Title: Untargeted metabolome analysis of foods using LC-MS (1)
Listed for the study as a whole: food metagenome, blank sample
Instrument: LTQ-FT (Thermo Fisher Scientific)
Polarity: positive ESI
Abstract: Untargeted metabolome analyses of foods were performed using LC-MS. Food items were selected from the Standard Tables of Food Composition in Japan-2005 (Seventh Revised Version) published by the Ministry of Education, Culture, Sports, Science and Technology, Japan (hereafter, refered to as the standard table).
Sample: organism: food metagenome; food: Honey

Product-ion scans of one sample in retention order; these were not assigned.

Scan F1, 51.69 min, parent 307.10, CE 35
{"masses": [289.0817,270.9947,145.0495,261.0358,265.7579,213.1103,228.9936,243.1619,162.8904,252.9150,286.0660], "heights": [100,43,39,14,10,7,6,5,5,5,4]}

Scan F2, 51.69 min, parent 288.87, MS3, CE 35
{"masses": [217.1671,164.7617,247.1328,253.0892,193.1801,108.9951,270.8491,223.1493,162.9657,243.2639,198.9880], "heights": [100,81,77,62,60,57,57,55,42,40,31]}

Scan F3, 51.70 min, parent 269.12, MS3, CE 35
{"masses": [213.0485,211.9539,253.1037], "heights": [100,12,5]}

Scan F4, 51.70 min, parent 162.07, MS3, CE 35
{"masses": [134.0845,133.0790], "heights": [100,13]}

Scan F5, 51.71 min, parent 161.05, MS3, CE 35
{"masses": [132.9705,147.1030], "heights": [100,54]}

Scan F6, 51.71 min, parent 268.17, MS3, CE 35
{"masses": [212.0574,252.1669], "heights": [100,5]}

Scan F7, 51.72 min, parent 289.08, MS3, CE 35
{"masses": [270.8040,243.2362,260.9234,198.1300,225.1561,253.0891,194.9528,226.9921], "heights": [100,54,48,37,30,23,22,21]}

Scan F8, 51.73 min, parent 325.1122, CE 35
{"masses": [288.8381,269.2495,268.1796,307.1263,271.0146,258.8098,252.9785,162.8621,144.8860,196.1281], "heights": [100,70,43,19,18,15,9,7,6,5]}

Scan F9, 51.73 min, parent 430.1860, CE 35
{"masses": [189.9741,144.0858,412.2407,171.9482], "heights": [100,12,8,8]}

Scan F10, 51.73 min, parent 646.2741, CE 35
{"masses": [484.2818,452.3834,470.4603,466.4335], "heights": [100,43,29,12]}

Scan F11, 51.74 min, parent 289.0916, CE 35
{"masses": [271.0989,127.0557,252.9792,279.8002,229.1953,222.8483,184.9566,200.1618,234.8905,243.1957,216.9912,240.9740,165.1778,132.9906,246.2327,180.9180,272.2719,233.1200], "heights": [100,46,33,31,15,14,14,13,12,11,9,9,8,6,6,6,6,5]}

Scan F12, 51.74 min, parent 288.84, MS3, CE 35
{"masses": [211.4165,253.1166], "heights": [100,91]}

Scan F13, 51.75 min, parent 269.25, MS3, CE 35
{"masses": [213.2411,212.0452,119.7828,197.0583], "heights": [100,20,8,4]}

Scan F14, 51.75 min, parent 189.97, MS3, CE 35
{"masses": [171.9573,144.0636], "heights": [100,11]}

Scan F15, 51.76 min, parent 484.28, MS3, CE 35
{"masses": [322.3157,163.4423,220.2232,308.5320,334.1898,219.2156,467.3250,305.4983,348.2972,236.9353,466.4335], "heights": [100,43,39,30,22,19,17,15,8,8,5]}

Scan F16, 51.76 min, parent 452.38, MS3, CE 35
{"masses": [219.1254,233.4800,291.1476,220.2014], "heights": [100,31,26,5]}

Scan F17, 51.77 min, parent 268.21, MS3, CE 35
{"masses": [212.0821,252.1935], "heights": [100,6]}

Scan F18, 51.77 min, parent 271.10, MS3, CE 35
{"masses": [223.2502,213.2889,209.2617,181.1819,235.1578,144.9673,252.9847], "heights": [100,77,72,49,44,30,17]}

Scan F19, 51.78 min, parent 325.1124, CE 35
{"masses": [268.1437,289.0311,269.2649,271.0029,307.3116,162.8001,306.6816,145.0480,126.9302,234.9125,212.1578], "heights": [100,82,45,28,15,14,9,7,7,4,4]}

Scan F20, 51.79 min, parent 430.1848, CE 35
{"masses": [189.9657,143.9894,172.0486,412.4382], "heights": [100,18,15,5]}

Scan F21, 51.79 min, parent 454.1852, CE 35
{"masses": [436.2512,394.2663,392.2531,437.1778,418.2021,374.2097,240.1430], "heights": [100,15,10,9,8,5,5]}

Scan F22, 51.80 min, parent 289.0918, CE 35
{"masses": [271.0673,126.9401,253.1087,243.1425,280.0491,271.9316,177.0880,144.9298,229.1874,164.8928,187.0741,245.0138], "heights": [100,44,27,14,12,7,6,5,5,4,4,4]}

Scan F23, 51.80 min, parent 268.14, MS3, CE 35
{"masses": [212.1713,120.9145,213.3511], "heights": [100,14,11]}

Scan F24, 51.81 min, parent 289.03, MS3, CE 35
{"masses": [198.9945,126.8334,245.0389,270.9760,252.9390], "heights": [100,51,50,49,42]}

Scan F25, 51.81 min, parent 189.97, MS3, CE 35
{"masses": [171.9068,144.0444], "heights": [100,4]}

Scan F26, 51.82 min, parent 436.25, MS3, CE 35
{"masses": [418.2397,240.0602,390.2688,392.3561,237.9748,374.5192,393.3716,306.5008,394.3530,246.1430,365.6992,346.6603,400.4381,344.2563,285.2749,146.0638,408.0956,325.9088], "heights": [100,54,36,30,27,25,22,19,18,14,13,13,11,11,10,9,8,6]}

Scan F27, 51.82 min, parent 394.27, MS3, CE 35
{"masses": [348.1917,376.2062,240.1471,212.0573,242.0588,196.3854], "heights": [100,60,10,8,7,6]}

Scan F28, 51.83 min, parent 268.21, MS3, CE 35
{"masses": [212.1051,252.2116], "heights": [100,6]}

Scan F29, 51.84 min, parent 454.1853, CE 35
{"masses": [436.1923,394.2111,437.2236,418.3185,240.0037], "heights": [100,15,12,7,6]}

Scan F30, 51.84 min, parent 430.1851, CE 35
{"masses": [190.0509,143.9199,172.0429,412.1322], "heights": [100,18,10,7]}

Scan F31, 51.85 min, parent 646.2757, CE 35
{"masses": [484.2656,452.3692,470.2564,466.2600], "heights": [100,26,15,14]}

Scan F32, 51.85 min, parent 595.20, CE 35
{"masses": [567.9666,433.1645,430.9838,535.5591,415.1494,401.1666,422.3978,549.7081,337.0433,447.1893,473.2341,403.2356,449.2736,263.9589,397.0536,328.2176,577.7838,393.0754], "heights": [100,95,69,61,53,41,27,24,21,20,18,17,16,15,11,11,11,10]}

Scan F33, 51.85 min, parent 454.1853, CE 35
{"masses": [436.2241,437.2109,418.3336,239.9980,395.4167,394.1754,419.3387,438.2132,377.1849,357.2770,213.9214,322.1510,411.4281], "heights": [100,85,24,21,16,8,8,8,8,6,6,5,4]}

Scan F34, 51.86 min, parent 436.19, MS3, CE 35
{"masses": [394.2185,392.3293,418.1764,374.2896,240.1075,390.2801,226.1622,346.2988,408.2041,350.2669,196.1754,376.2252,238.1379,372.2021,362.3107,334.4592,266.1245,328.3638], "heights": [100,59,53,32,23,22,15,10,9,7,7,6,5,5,5,5,5,4]}

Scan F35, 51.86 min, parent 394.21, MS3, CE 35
{"masses": [376.2740,348.2055,350.1336,211.5949,198.0077,215.9272,239.8657,248.1025,250.3150,389.3504,320.4509], "heights": [100,75,37,11,8,7,7,6,5,5,4]}

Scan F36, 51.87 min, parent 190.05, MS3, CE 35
{"masses": [171.9501], "heights": [100]}

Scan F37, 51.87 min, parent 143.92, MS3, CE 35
{"masses": [115.7791,116.7657], "heights": [100,12]}

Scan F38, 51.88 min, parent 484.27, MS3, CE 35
{"masses": [220.0771,322.2921,234.2722,467.4147,307.9066,304.2758,248.0814,290.3774,162.9037,347.4219,456.6347,237.1922,305.4150,155.2485], "heights": [100,89,75,64,44,19,17,16,16,12,7,7,5,5]}

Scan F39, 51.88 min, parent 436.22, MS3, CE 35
{"masses": [394.2456,392.2890,418.1388,225.9910,374.3257,240.1015,390.2541,196.0972,419.3014,282.0998,332.2034,408.5169,372.1936,364.2504,356.2062,350.1948,346.2301,400.2967], "heights": [100,54,41,22,19,17,16,11,8,7,6,5,5,4,4,4,4,4]}

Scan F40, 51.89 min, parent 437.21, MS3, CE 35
{"masses": [395.1959,393.1892,419.3001,241.1864,240.2260,226.0325,375.3657,239.5025,365.2932,377.2524,265.1658,197.0425,212.1418,238.3660,359.6568,284.4819,349.4965,350.2451], "heights": [100,87,61,30,29,21,19,18,16,14,14,13,13,12,11,10,10,9]}

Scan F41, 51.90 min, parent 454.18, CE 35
{"masses": [436.2425,394.3567,437.2883,418.2522,392.3977,240.1400], "heights": [100,14,10,7,6,6]}

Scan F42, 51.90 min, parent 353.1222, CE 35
{"masses": [161.0914,335.2445,262.0276], "heights": [100,11,5]}

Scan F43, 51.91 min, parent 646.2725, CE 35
{"masses": [484.3676,452.2888,470.3160,466.3405,627.8393], "heights": [100,31,14,11,7]}

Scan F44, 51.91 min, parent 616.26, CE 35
{"masses": [454.3699,436.3854], "heights": [100,14]}

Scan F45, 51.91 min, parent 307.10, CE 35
{"masses": [289.0597,261.0551,144.8990,271.2882,170.0380,156.9764,169.1130,264.9819,181.0928,217.1748,193.0452], "heights": [100,32,24,20,11,9,6,5,5,4,4]}

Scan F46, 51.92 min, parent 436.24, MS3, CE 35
{"masses": [392.3517,394.3412,418.2236,226.1303,374.3605,390.3275,240.0676,393.6642,372.2658,408.2557,282.1914,364.3618,346.4049,284.1931,326.1198,269.9919,213.9628,350.2718], "heights": [100,89,47,38,30,17,14,11,11,9,8,8,7,6,6,6,5,5]}

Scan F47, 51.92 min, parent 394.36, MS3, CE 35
{"masses": [348.1913,376.2536,366.3902,240.0878,349.3826,350.2422,196.2275,200.5184], "heights": [100,22,19,12,9,8,8,6]}

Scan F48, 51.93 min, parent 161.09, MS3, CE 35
{"masses": [133.0488], "heights": [100]}

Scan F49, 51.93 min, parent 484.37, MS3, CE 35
{"masses": [322.2226,220.1175,467.4854,305.2687,308.5466,234.1858,290.0769,233.2303,218.7262,290.9993,251.1551], "heights": [100,45,31,26,17,13,10,10,7,5,5]}

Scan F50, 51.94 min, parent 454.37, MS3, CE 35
{"masses": [204.1254,292.3477,308.2824,437.3000,220.1776,436.4034,275.3288,218.2599,334.3675,290.3142], "heights": [100,96,90,45,41,38,12,8,7,4]}

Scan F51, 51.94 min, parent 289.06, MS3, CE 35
{"masses": [271.1463,194.8350,243.2493,260.9886,172.9978,279.7189,253.2903,252.6872,258.9469,245.3124,153.2810,138.5938,165.4012,229.2956,144.9803,127.2179], "heights": [100,64,53,51,28,22,19,13,13,11,10,9,9,8,5,4]}

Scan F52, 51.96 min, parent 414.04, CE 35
{"masses": [323.9128,395.2432,313.1780,297.3323,294.1387,251.3020,353.2197], "heights": [100,20,19,15,14,11,10]}

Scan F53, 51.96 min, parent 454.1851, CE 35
{"masses": [436.2405,437.2212,394.4012,392.2864,418.2287,393.3853], "heights": [100,50,10,7,6,5]}

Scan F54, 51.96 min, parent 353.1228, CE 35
{"masses": [161.0385,335.4098,305.1918,179.7810,221.1327,293.2951,249.2122,271.1367,290.1890], "heights": [100,29,12,9,8,7,6,6,4]}

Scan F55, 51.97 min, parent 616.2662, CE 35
{"masses": [454.3049,436.3816,418.2570,470.3157], "heights": [100,19,6,5]}

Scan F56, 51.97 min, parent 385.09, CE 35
{"masses": [367.1229,294.8857,325.1492,349.1453,276.9080,258.9693,339.3089,300.8774,355.3323,265.3025,368.0772,326.8710,223.0228,306.7361,321.2335], "heights": [100,82,52,38,30,17,11,11,7,7,7,7,6,5,4]}

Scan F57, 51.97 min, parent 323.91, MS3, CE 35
{"masses": [287.9440,269.8542,233.9962,306.0583,264.0461,240.0202,251.6505], "heights": [100,95,91,59,18,11,5]}

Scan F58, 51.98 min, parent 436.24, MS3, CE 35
{"masses": [392.3910,394.1252,418.1939,226.0547,390.3029,346.5020,350.3340,202.2316,227.0844,334.1633,195.8804,240.2380,239.4493,400.2405,419.4551,308.4590,244.2890,364.4178], "heights": [100,75,64,59,41,18,17,13,13,13,12,11,10,10,10,10,9,9]}

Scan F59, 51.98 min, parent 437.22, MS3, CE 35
{"masses": [393.3830,391.2024,419.0354,395.3012,226.3172,227.3231,401.1890,392.6628,409.3670,241.2603,240.3093,181.2257,394.6260,375.3510,347.3309,197.0621,363.3502,291.2993], "heights": [100,63,41,32,26,26,21,18,17,13,12,12,11,11,9,8,7,6]}

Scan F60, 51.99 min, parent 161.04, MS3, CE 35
{"masses": [132.9308], "heights": [100]}

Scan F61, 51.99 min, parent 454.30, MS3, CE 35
{"masses": [292.2852,204.1422,437.3277,308.1885,436.3927,220.0338,275.3414,234.0979,146.9745,290.5233,274.3246,237.1858,318.3693], "heights": [100,94,50,47,40,29,22,12,7,7,7,6,4]}

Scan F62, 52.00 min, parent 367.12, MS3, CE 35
{"masses": [348.9919,336.9452,258.9616,331.5439,301.0613,307.0966,228.9785,319.0460,276.9457,307.8174], "heights": [100,29,22,14,13,11,7,5,4,4]}

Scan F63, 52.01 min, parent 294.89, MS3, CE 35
{"masses": [277.1711,145.5424,235.0627], "heights": [100,27,20]}

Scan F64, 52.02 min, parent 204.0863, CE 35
{"masses": [167.9225,113.9157,186.0477,137.9818,156.0281,125.9367,143.9167,95.8792,150.0029], "heights": [100,65,33,28,25,24,19,17,8]}

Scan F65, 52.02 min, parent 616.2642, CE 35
{"masses": [454.2682,436.2625], "heights": [100,15]}

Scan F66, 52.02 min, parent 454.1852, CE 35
{"masses": [436.2885,437.2590,392.2478,394.2581,418.2230], "heights": [100,37,6,5,4]}

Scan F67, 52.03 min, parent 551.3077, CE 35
{"masses": [534.3072,405.1888,533.2443,387.1893,515.9755,517.2944,388.1183,259.0839,241.1438,422.6690,406.3437,276.1889], "heights": [100,49,48,34,16,6,6,6,5,5,5,5]}

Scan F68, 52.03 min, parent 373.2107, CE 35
{"masses": [356.2389,300.2056], "heights": [100,8]}

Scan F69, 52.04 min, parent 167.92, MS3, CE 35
{"masses": [110.0479,126.0289,149.9274,138.0645,127.0221,121.9457], "heights": [100,67,50,13,7,7]}

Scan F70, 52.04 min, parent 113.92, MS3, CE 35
{"masses": [96.0075], "heights": [100]}

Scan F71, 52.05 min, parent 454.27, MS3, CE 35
{"masses": [204.1445,220.0787,292.2475,308.3564,437.4002,436.3665,275.2142,146.9737,234.0762,334.1819,370.6126,163.1420,290.3505,154.9534,145.0658,217.8930], "heights": [100,72,68,50,30,22,19,15,12,10,8,8,6,6,4,4]}

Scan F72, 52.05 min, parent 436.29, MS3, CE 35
{"masses": [392.2501,226.0713,393.2991,418.3478,390.2726,391.4890,394.2177,374.3392,227.1601,364.2941,180.2649,326.0255,282.0085,408.5175,350.2472,346.2759,366.3396,375.2734], "heights": [100,76,63,36,35,35,34,26,25,21,18,18,15,15,15,14,14,13]}

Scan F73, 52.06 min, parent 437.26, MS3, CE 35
{"masses": [393.3633,419.2082,395.2195,391.3282,226.0692,375.2581,327.2926,349.2989,347.2726,227.1403,351.3001,283.3707,392.1117,193.2300,291.4220,256.1332,408.3617,263.9159], "heights": [100,42,28,25,19,13,10,9,8,8,8,7,7,6,6,5,5,5]}

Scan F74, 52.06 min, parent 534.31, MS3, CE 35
{"masses": [387.3252,405.3481,259.0103,517.3051,276.2835,388.4615,217.2469,359.3997,406.0239,260.1411,211.1907,294.0007,516.3512,209.4195], "heights": [100,89,85,74,49,39,36,22,21,13,8,7,7,6]}
